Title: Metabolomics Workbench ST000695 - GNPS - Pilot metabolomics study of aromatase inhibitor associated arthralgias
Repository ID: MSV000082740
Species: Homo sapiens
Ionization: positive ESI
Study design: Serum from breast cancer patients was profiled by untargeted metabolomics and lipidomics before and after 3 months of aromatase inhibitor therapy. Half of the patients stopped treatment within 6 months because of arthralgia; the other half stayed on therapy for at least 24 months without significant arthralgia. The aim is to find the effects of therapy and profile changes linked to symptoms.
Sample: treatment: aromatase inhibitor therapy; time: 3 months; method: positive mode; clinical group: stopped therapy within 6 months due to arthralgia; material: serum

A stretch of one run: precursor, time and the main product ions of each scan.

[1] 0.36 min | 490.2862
dominant (above 33% of base peak) at m/z 473.2326, 314.1569.
intermediate (8-33%) at m/z 229.0741, 133.0784, 223.0585, 103.0340.
minor (below 8%) at m/z 89.0554, 169.0544, 191.0788, 177.1027.

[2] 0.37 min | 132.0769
dominant (above 33% of base peak) at m/z 90.0518.
intermediate (8-33%) at m/z 86.0942.
minor (below 8%) at m/z 86.0547, 87.0524, 68.0479, 87.0757.

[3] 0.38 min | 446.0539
dominant (above 33% of base peak) at m/z 321.0975, 304.0794, 286.0678.
intermediate (8-33%) at m/z 112.8966, 114.8925, 347.0673, 363.9576, 167.0151, 347.0924, 437.2537.

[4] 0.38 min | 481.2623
dominant (above 33% of base peak) at m/z 136.9404, 300.9468, 218.9428, 316.9206.
intermediate (8-33%) at m/z 234.9165, 382.9503, 284.9728, 398.9221.
minor (below 8%) at m/z 202.9703, 307.0136.

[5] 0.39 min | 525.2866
dominant (above 33% of base peak) at m/z 278.8968, 114.8912, 278.9544, 442.9061, 112.8948, 262.9282, 360.9621.
intermediate (8-33%) at m/z 268.8326, 307.0146, 300.9536.

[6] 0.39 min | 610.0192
dominant (above 33% of base peak) at m/z 294.8751, 292.8756, 136.9397, 112.8981, 276.9040, 480.9213, 114.8940, 429.7694, 307.0097, 270.8271.

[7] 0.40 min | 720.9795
dominant (above 33% of base peak) at m/z 292.8731, 540.7171, 294.8722, 270.8311, 540.8802, 622.7128, 442.7357, 524.7486, 112.8955, 556.8557.

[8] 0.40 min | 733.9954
dominant (above 33% of base peak) at m/z 307.0145, 463.9548, 294.8768, 636.0230, 316.9166.
intermediate (8-33%) at m/z 136.9397, 308.0122, 308.8484, 633.9807, 610.8453.

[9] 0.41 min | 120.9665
dominant (above 33% of base peak) at m/z 120.9676, 79.9921.
intermediate (8-33%) at m/z 61.0426, 61.0513.
minor (below 8%) at m/z 61.0657.

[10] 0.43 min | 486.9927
dominant (above 33% of base peak) at m/z 307.0136.
intermediate (8-33%) at m/z 486.9956, 389.0205.
minor (below 8%) at m/z 404.9887, 291.0400, 389.0951.

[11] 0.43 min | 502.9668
dominant (above 33% of base peak) at m/z 307.0133, 404.9876.
intermediate (8-33%) at m/z 502.9669.
minor (below 8%) at m/z 320.9163, 316.9219, 292.8886, 294.8721.

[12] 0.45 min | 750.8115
dominant (above 33% of base peak) at m/z 292.8745, 750.8146, 472.8542, 554.8669, 570.8222, 652.8540, 316.9176.
intermediate (8-33%) at m/z 652.8246, 308.8460, 136.9393.

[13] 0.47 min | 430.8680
dominant (above 33% of base peak) at m/z 234.9181, 136.9406, 332.8959.
intermediate (8-33%) at m/z 430.8691.

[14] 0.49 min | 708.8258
dominant (above 33% of base peak) at m/z 332.8954, 316.9182, 708.8234, 610.8462, 234.9186, 414.8962, 426.1403, 660.3937, 512.8823, 610.8665.

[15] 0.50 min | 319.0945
dominant (above 33% of base peak) at m/z 138.9391, 319.0947, 136.9402, 220.9411.
intermediate (8-33%) at m/z 236.9127, 94.9305, 274.9073, 218.9478, 176.8745, 176.9348.

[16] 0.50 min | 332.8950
dominant (above 33% of base peak) at m/z 136.9406, 234.9178.
intermediate (8-33%) at m/z 332.8930.
minor (below 8%) at m/z 272.9499, 176.8770, 235.0546.

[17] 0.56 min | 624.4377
dominant (above 33% of base peak) at m/z 624.4425.
intermediate (8-33%) at m/z 425.1482, 191.1271.
minor (below 8%) at m/z 453.1675, 177.1147, 89.0604, 145.1193, 219.1730, 615.9422, 387.1820.

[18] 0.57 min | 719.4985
dominant (above 33% of base peak) at m/z 453.1664, 719.5004, 425.1334.
intermediate (8-33%) at m/z 455.1689, 415.1960.
minor (below 8%) at m/z 454.1857, 454.1682, 415.2291, 455.1944, 437.1860.

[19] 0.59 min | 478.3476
dominant (above 33% of base peak) at m/z 478.3487, 469.8413.
intermediate (8-33%) at m/z 443.3166, 461.3288, 89.0604, 461.2983, 219.1607.
minor (below 8%) at m/z 476.8322, 59.0519, 203.1649.

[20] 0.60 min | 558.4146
dominant (above 33% of base peak) at m/z 558.4161.
intermediate (8-33%) at m/z 541.3945.
minor (below 8%) at m/z 175.1321, 291.2176, 549.8958, 59.0524, 233.1718, 117.0908, 498.1992, 203.1649.

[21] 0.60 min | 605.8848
dominant (above 33% of base peak) at m/z 605.8813.
intermediate (8-33%) at m/z 597.3642, 159.1350.
minor (below 8%) at m/z 289.1702, 89.0669, 59.0539, 189.1548, 147.1057, 337.2185, 145.1227.

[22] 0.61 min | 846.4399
dominant (above 33% of base peak) at m/z 415.2108, 432.2375.
intermediate (8-33%) at m/z 846.4419, 119.0863, 281.1391.
minor (below 8%) at m/z 135.0810.

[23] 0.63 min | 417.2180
dominant (above 33% of base peak) at m/z 417.2169, 119.0864, 120.0890.
intermediate (8-33%) at m/z 121.0926.
minor (below 8%) at m/z 135.0796, 136.0836, 92.0584, 117.0727, 91.0549, 131.0589.

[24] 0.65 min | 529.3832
dominant (above 33% of base peak) at m/z 529.3795.
intermediate (8-33%) at m/z 520.8684, 453.1624, 416.2123, 147.1055, 520.8894, 159.1323, 512.4099, 89.0615.
minor (below 8%) at m/z 177.1086.

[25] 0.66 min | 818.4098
dominant (above 33% of base peak) at m/z 415.2107, 432.2368.
intermediate (8-33%) at m/z 387.1774, 818.4081, 119.0853, 404.2055.
minor (below 8%) at m/z 281.1383, 135.0800.

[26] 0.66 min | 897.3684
dominant (above 33% of base peak) at m/z 453.1672, 483.1661.
intermediate (8-33%) at m/z 897.3591.
minor (below 8%) at m/z 455.1640, 483.2447, 454.1721, 415.2227.

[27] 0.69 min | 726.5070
dominant (above 33% of base peak) at m/z 726.5079, 415.2104, 312.1595.
intermediate (8-33%) at m/z 432.2360, 454.1660, 456.1675, 119.0863, 227.0704, 456.1515, 453.1717.

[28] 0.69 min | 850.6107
dominant (above 33% of base peak) at m/z 850.6045.
intermediate (8-33%) at m/z 417.2155, 416.2146, 418.2186.
minor (below 8%) at m/z 434.2442, 435.2484, 433.2404, 437.1889, 419.2176, 415.2081.

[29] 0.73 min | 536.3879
dominant (above 33% of base peak) at m/z 454.1698, 536.3892.
intermediate (8-33%) at m/z 527.8761.
minor (below 8%) at m/z 438.1930, 519.2106, 453.1632, 519.2332, 89.0610, 281.0579, 122.0792.

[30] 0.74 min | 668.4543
dominant (above 33% of base peak) at m/z 474.2677.
intermediate (8-33%) at m/z 473.2675, 659.9549, 415.2071, 253.0894, 89.0600, 133.0853, 254.0907, 59.0625, 454.1590.

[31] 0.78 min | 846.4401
dominant (above 33% of base peak) at m/z 415.2110.
intermediate (8-33%) at m/z 432.2381, 846.4418, 119.0865.
minor (below 8%) at m/z 281.1388, 135.0810.

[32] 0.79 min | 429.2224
dominant (above 33% of base peak) at m/z 429.2284, 119.0852, 369.1932.
intermediate (8-33%) at m/z 133.1003, 309.1721, 313.1241.
minor (below 8%) at m/z 149.0975, 59.0629, 135.0790, 91.0569.

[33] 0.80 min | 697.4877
dominant (above 33% of base peak) at m/z 697.4919.
intermediate (8-33%) at m/z 453.1710, 688.9755.
minor (below 8%) at m/z 437.1979, 89.0588, 203.1569, 455.1729, 635.1420, 300.7201, 133.0880.

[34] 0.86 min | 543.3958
dominant (above 33% of base peak) at m/z 543.3997, 437.1950, 487.1016.
intermediate (8-33%) at m/z 534.8873.
minor (below 8%) at m/z 526.1821, 159.1339, 203.1647, 454.1668, 526.3987, 327.1980.

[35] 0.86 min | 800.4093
dominant (above 33% of base peak) at m/z 415.2113, 369.1830.
intermediate (8-33%) at m/z 386.2097, 432.2369, 800.4078, 313.1201, 119.0858.
minor (below 8%) at m/z 281.1393, 135.0799, 791.5553.

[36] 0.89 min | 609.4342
dominant (above 33% of base peak) at m/z 195.0364, 609.4363.
intermediate (8-33%) at m/z 116.9689.
minor (below 8%) at m/z 600.9259.

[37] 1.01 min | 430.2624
dominant (above 33% of base peak) at m/z 133.0659, 251.1291, 430.2566.
intermediate (8-33%) at m/z 279.1219, 413.1944, 385.1907, 413.1790.
minor (below 8%) at m/z 395.1902, 105.0720, 119.0861.

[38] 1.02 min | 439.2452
dominant (above 33% of base peak) at m/z 119.0852, 439.2412, 258.9609, 261.1125.
intermediate (8-33%) at m/z 379.1883, 135.0804, 223.1696, 107.0848, 421.3307, 129.0562.

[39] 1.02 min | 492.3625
dominant (above 33% of base peak) at m/z 492.3622, 475.2953, 307.1113, 363.1753, 483.8561.
intermediate (8-33%) at m/z 419.2483, 251.0523, 184.0727, 173.1507, 147.1032.

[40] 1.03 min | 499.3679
dominant (above 33% of base peak) at m/z 499.3691, 490.8602.
intermediate (8-33%) at m/z 482.3690, 203.1652, 438.9447, 59.0531.
minor (below 8%) at m/z 133.0834, 491.3508, 318.9522, 103.0730.

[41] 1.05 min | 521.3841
dominant (above 33% of base peak) at m/z 521.3826, 504.2277, 512.8759.
intermediate (8-33%) at m/z 159.1385, 101.0960.
minor (below 8%) at m/z 89.0578, 486.3151, 423.1610, 400.9755, 218.1008.

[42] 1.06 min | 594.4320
dominant (above 33% of base peak) at m/z 594.4323.
intermediate (8-33%) at m/z 585.9162, 577.2755.
minor (below 8%) at m/z 159.1378, 145.1209, 147.1009, 191.1280, 101.0983, 293.1991, 291.2197.

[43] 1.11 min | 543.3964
dominant (above 33% of base peak) at m/z 543.3984, 184.0725, 525.3148.
intermediate (8-33%) at m/z 534.8865, 526.3986, 437.1945, 185.0755, 470.1263, 104.1071, 203.1731.

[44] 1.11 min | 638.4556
dominant (above 33% of base peak) at m/z 638.4567.
minor (below 8%) at m/z 89.0618, 629.9493, 159.1373, 59.0508, 133.0903, 351.2287, 621.4016, 217.1846, 278.7125.

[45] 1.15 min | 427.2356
dominant (above 33% of base peak) at m/z 427.2321.
intermediate (8-33%) at m/z 59.0635, 232.9913.
minor (below 8%) at m/z 410.2771, 395.1790, 188.1154.

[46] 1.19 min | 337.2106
dominant (above 33% of base peak) at m/z 59.0617, 337.2097.
intermediate (8-33%) at m/z 133.0644.
minor (below 8%) at m/z 295.0347, 279.0918, 201.0460, 216.9452, 105.0691, 174.9201.

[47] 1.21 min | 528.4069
dominant (above 33% of base peak) at m/z 528.4063, 511.3907.
intermediate (8-33%) at m/z 493.3897, 519.8778.
minor (below 8%) at m/z 475.3806, 229.2143, 147.1063, 177.1151, 133.0878, 457.3692.

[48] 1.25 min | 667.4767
dominant (above 33% of base peak) at m/z 667.4795.
intermediate (8-33%) at m/z 473.2596.
minor (below 8%) at m/z 607.3036, 253.0913, 607.2736, 177.1167, 115.1150, 59.0508, 59.0644, 133.0806.

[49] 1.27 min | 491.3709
dominant (above 33% of base peak) at m/z 491.3688, 473.3597, 437.3307, 195.0321.
intermediate (8-33%) at m/z 184.0713, 417.1036, 134.9754, 431.1591, 387.2379, 134.0629.

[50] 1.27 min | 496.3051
dominant (above 33% of base peak) at m/z 184.0732, 100.1135, 478.3084, 397.1935, 185.0766.
intermediate (8-33%) at m/z 443.3513, 283.1741, 186.0721, 104.1089, 125.0022.

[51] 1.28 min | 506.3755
dominant (above 33% of base peak) at m/z 506.3797.
intermediate (8-33%) at m/z 497.8595, 159.1398, 489.3700.
minor (below 8%) at m/z 145.1244, 87.0839, 264.2398.

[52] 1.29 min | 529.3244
dominant (above 33% of base peak) at m/z 529.3214.
intermediate (8-33%) at m/z 469.1737, 520.3773, 512.3535, 59.0625, 476.3894, 469.2593.
minor (below 8%) at m/z 416.2106, 388.2912, 527.1890.

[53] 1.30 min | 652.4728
dominant (above 33% of base peak) at m/z 652.4699.
minor (below 8%) at m/z 625.2047, 643.9493, 592.2859, 592.3080, 59.0667, 635.3777, 119.0847, 184.0727, 89.0618.

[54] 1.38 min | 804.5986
dominant (above 33% of base peak) at m/z 804.6050.
intermediate (8-33%) at m/z 433.1230, 434.1226.
minor (below 8%) at m/z 418.0969, 159.1375, 787.6017, 787.5607, 598.1561, 597.1507, 801.7038.

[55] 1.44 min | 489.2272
dominant (above 33% of base peak) at m/z 489.2262.
intermediate (8-33%) at m/z 59.0633.
minor (below 8%) at m/z 250.1194, 133.0662, 310.1742, 249.1075, 105.0717, 472.2854, 58.8897, 195.0379.

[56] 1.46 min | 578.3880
dominant (above 33% of base peak) at m/z 520.3388.
intermediate (8-33%) at m/z 578.3941, 451.1645, 184.0733, 561.2745, 502.3276.
minor (below 8%) at m/z 104.1093, 395.1029.

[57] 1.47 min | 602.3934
dominant (above 33% of base peak) at m/z 544.3386.
intermediate (8-33%) at m/z 184.0724.
minor (below 8%) at m/z 104.1088, 526.3251, 479.1849, 540.2330, 542.2443.

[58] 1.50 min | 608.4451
dominant (above 33% of base peak) at m/z 608.4465.
intermediate (8-33%) at m/z 599.9360, 573.4490, 549.2369, 591.4583.
minor (below 8%) at m/z 555.4375, 591.3805, 449.1420, 393.0916, 546.2880.

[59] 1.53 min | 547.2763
dominant (above 33% of base peak) at m/z 184.0721, 547.2798.
intermediate (8-33%) at m/z 195.0344, 185.0760, 530.3743, 529.3400, 104.1073, 59.0623.
minor (below 8%) at m/z 403.2312, 529.3574.

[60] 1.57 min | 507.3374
dominant (above 33% of base peak) at m/z 507.3369, 490.2282.
intermediate (8-33%) at m/z 105.0705, 195.0345, 106.0745.
minor (below 8%) at m/z 119.0484, 184.0769, 250.1103, 370.1750, 249.1107.
